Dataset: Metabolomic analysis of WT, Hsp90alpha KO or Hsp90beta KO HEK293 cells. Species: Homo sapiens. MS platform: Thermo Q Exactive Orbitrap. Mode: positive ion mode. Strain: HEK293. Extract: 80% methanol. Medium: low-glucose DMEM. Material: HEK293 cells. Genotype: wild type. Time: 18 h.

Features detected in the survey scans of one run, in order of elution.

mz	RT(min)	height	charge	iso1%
295.030	9.88	3.9e4	-	-
139.050	9.90	8.5e4	-	-
98.123	9.90	7.9e4	-	-
285.060	9.90	7.8e4	-	-
400.109	9.90	7.2e4	-	-
111.092	9.90	6.3e4	-	-
288.150	9.90	5.5e4	-	-
211.097	9.90	2.9e4	-	-
106.935	9.90	2.7e4	-	-
156.071	9.92	3.4e5	-	-
267.032	9.92	3.0e5	-	-
366.116	9.92	2.9e5	-	-
153.991	9.92	1.7e5	-	-
262.128	9.92	1.5e5	-	-
251.054	9.92	1.5e5	-	-
385.128	9.92	1.2e5	-	-
158.096	9.92	8.0e4	-	-
321.016	9.92	7.6e4	-	-
172.152	9.92	7.6e4	-	-
136.112	9.92	6.5e4	-	-
247.166	9.92	6.4e4	-	-
195.122	9.92	6.0e4	-	-
128.082	9.92	5.4e4	-	-
420.259	9.92	5.1e4	-	-
188.128	9.92	2.9e4	-	-
92.016	9.94	2.3e5	-	-
173.021	9.94	1.4e5	-	-
334.126	9.94	9.1e4	-	-
194.085	9.94	8.8e4	-	-
377.203	9.94	8.2e4	-	-
298.020	9.94	8.0e4	-	-
246.145	9.94	7.3e4	-	-
253.078	9.94	7.3e4	-	-
272.049	9.94	7.2e4	-	-
262.998	9.94	7.0e4	-	-
285.013	9.94	6.9e4	-	-
429.157	9.94	6.6e4	-	-
204.123	9.94	6.5e4	-	-
112.050	9.94	5.6e4	-	-
126.128	9.94	4.8e4	-	-
117.074	9.94	2.9e4	-	-
169.986	9.96	2.7e5	-	-
138.066	9.96	1.2e5	-	-
356.107	9.96	9.4e4	-	-
416.036	9.96	8.7e4	-	-
515.090	9.96	8.6e4	-	-
240.084	9.96	7.7e4	-	-
144.138	9.96	7.6e4	-	-
366.070	9.96	7.5e4	-	-
175.119	9.96	7.3e4	-	-
138.055	9.96	7.2e4	-	-
140.011	9.96	6.8e4	-	-
149.071	9.96	6.5e4	-	-
97.076	9.96	6.3e4	-	-
335.094	9.96	5.3e4	-	-
89.107	9.96	4.9e4	-	-
274.012	9.96	4.8e4	-	-
392.046	9.96	4.8e4	-	-
196.064	9.98	2.0e5	-	-
257.023	9.98	1.5e5	-	-
163.071	9.98	1.2e5	-	-
244.165	9.98	1.0e5	-	-
310.120	9.98	9.8e4	-	-
250.067	9.98	9.5e4	-	-
189.123	9.98	9.3e4	-	-
110.031	9.98	8.1e4	-	-
158.037	9.98	7.8e4	-	-
440.142	9.98	7.2e4	-	-
125.090	9.98	6.7e4	-	-
373.321	9.98	6.1e4	-	-
333.086	9.98	6.1e4	-	-
185.092	9.98	5.1e4	-	-
150.055	9.98	4.5e4	-	-
135.101	9.98	4.5e4	-	-
211.012	9.98	4.3e4	-	-
169.097	9.98	4.1e4	-	-
90.357	9.98	3.1e4	-	-
366.043	10.00	1.3e5	-	-
304.161	10.00	1.2e5	-	-
382.008	10.00	8.9e4	-	-
404.019	10.00	8.0e4	-	-
381.079	10.00	7.7e4	-	-
167.081	10.00	6.0e4	-	-
228.232	10.00	4.4e4	-	-
181.163	10.00	4.2e4	-	-
93.045	10.00	4.1e4	-	-
140.082	10.00	4.0e4	-	-
366.031	10.00	3.8e4	-	-
549.336	10.00	3.5e4	-	-
452.143	10.02	2.8e5	-	-
469.076	10.02	2.7e5	-	-
382.038	10.02	2.5e5	-	-
447.121	10.02	1.3e5	-	-
111.026	10.02	9.0e4	-	-
398.003	10.02	7.8e4	-	-
189.030	10.02	7.5e4	-	-
176.037	10.02	7.4e4	-	-
219.047	10.02	7.3e4	-	-
132.060	10.02	7.2e4	-	-
594.117	10.02	6.8e4	-	-
